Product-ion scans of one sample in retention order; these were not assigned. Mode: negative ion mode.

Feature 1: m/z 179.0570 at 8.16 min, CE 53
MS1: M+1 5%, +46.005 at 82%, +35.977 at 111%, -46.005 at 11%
(57.050,23%) (57.975,100%) (59.014,55%) (65.045,29%) (80.917,40%) (91.974,40%)

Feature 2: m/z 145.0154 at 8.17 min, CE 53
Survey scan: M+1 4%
(57.034,100%) (69.661,63%) (84.226,73%) (84.718,62%) (93.957,60%)

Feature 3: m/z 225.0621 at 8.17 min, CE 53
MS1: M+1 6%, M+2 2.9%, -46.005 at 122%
(59.700,83%) (72.678,86%) (74.159,87%) (99.732,84%) (118.089,100%) (123.336,88%) (147.918,100%) (167.851,88%) (173.603,92%)

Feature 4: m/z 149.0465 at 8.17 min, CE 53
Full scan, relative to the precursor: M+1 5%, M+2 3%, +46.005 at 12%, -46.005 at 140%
(54.999,31%) (59.014,42%) (75.105,32%) (82.941,33%) (89.025,37%) (96.116,37%) (97.124,33%) (149.047,100%)

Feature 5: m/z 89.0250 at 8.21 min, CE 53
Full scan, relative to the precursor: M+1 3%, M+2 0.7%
(71.014,3%) (87.010,2%) (89.025,100%)

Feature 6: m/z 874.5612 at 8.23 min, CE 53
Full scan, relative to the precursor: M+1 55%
(78.959,71%) (91.974,12%) (289.241,10%) (814.539,50%) (874.566,100%)

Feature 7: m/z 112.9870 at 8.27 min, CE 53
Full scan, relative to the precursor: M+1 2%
(58.024,6%) (68.996,100%) (99.088,8%) (101.945,7%)

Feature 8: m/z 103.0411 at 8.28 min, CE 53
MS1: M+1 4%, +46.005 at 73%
(57.034,40%) (59.014,100%) (73.030,38%) (91.976,85%) (103.041,51%)

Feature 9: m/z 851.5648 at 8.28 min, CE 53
(78.959,95%) (141.137,14%) (149.913,13%) (255.233,25%) (325.947,13%) (470.831,14%) (495.025,15%) (791.547,61%) (851.570,100%)

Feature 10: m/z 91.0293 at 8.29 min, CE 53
(51.646,24%) (54.679,20%) (61.700,23%) (61.712,22%) (65.095,20%) (68.643,24%) (91.030,100%)

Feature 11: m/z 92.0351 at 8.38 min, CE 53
(55.250,6%) (74.024,7%) (76.031,6%) (88.327,7%) (92.035,100%)

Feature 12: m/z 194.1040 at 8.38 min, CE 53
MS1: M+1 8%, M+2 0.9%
(53.554,87%) (54.402,81%) (55.420,87%) (58.016,77%) (77.539,95%) (79.304,93%) (86.555,96%) (128.034,100%) (191.865,98%)

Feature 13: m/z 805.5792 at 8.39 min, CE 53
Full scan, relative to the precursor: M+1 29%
(56.934,5%) (78.959,82%) (91.972,13%) (91.978,9%) (114.844,6%) (255.233,26%) (256.237,18%) (279.232,7%) (281.249,37%) (282.251,25%) (302.860,6%) (632.363,6%) (669.165,6%) (745.554,47%) (805.579,100%)

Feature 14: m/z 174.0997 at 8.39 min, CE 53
(75.013,53%) (156.077,100%) (156.205,10%) (157.891,9%) (174.100,84%)

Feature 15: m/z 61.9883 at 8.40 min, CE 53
(61.988,100%)

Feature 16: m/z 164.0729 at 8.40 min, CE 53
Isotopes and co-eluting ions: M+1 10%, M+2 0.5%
(72.009,21%) (91.976,41%) (118.857,9%) (131.028,9%) (143.029,9%) (147.046,14%) (148.050,100%)

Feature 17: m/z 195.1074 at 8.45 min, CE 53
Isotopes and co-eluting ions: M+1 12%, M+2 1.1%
(83.869,33%) (91.971,43%) (91.977,100%) (132.082,30%)

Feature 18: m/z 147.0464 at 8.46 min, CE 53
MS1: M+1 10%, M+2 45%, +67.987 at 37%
(50.880,75%) (72.641,77%) (90.911,100%) (91.974,89%) (140.623,78%) (147.046,83%)

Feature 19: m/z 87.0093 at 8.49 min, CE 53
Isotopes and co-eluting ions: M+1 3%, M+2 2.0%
(50.547,13%) (53.397,15%) (55.112,14%) (81.257,16%) (87.009,100%)

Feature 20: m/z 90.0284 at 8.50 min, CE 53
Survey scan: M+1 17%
(50.141,3%) (72.017,5%) (90.028,100%)

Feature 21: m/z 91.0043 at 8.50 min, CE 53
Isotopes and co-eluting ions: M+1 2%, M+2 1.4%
(55.218,86%) (55.357,85%) (61.399,99%) (65.448,85%) (84.424,100%)

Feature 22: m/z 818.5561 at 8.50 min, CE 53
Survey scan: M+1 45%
(61.988,19%) (78.959,100%) (121.838,8%) (128.054,8%) (133.154,7%) (168.045,9%) (255.234,34%) (256.237,22%) (277.217,17%) (278.220,15%) (366.932,8%) (522.872,8%) (745.363,9%) (759.542,56%)

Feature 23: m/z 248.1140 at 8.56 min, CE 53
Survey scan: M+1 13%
(56.393,66%) (56.742,73%) (57.597,61%) (83.421,82%) (91.973,92%) (98.254,65%) (103.821,100%) (115.889,86%) (118.292,71%) (213.114,86%)

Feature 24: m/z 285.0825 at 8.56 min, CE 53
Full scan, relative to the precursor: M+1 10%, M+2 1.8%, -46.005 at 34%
(99.927,91%) (181.900,87%) (222.153,100%) (249.965,94%)

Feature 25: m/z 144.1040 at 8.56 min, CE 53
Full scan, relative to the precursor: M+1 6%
(114.021,100%) (126.009,42%) (133.064,41%)

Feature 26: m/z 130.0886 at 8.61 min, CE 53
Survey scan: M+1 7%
(57.961,1%) (82.067,1%) (85.070,1%) (107.083,1%) (128.052,1%) (130.089,100%)

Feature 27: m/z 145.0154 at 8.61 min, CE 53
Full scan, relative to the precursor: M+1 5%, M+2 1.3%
(50.496,19%) (55.708,18%) (57.034,31%) (59.133,21%) (59.646,18%) (62.734,16%) (79.047,21%) (80.701,18%) (101.026,100%) (121.392,20%)

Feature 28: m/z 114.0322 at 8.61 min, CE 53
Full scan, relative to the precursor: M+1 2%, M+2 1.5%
(59.025,10%) (71.025,24%) (72.057,1%) (83.943,1%) (91.974,2%) (114.032,100%)

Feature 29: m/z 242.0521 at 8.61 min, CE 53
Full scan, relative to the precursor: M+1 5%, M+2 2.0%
(61.988,82%) (84.073,89%) (86.102,93%) (172.979,100%)

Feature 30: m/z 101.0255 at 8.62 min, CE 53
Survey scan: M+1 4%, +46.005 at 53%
(53.075,36%) (55.019,99%) (57.034,43%) (73.030,50%) (101.026,100%)

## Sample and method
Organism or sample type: Rattus norvegicus
Acquired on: Thermo Q Exactive Orbitrap
Preparation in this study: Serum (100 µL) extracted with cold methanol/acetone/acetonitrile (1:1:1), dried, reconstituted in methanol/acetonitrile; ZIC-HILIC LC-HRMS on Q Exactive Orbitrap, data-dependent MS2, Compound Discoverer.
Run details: treatment: vehicle (saline); health: control (group housed); time: 3 weeks treatment; material: serum; group: Control
Title: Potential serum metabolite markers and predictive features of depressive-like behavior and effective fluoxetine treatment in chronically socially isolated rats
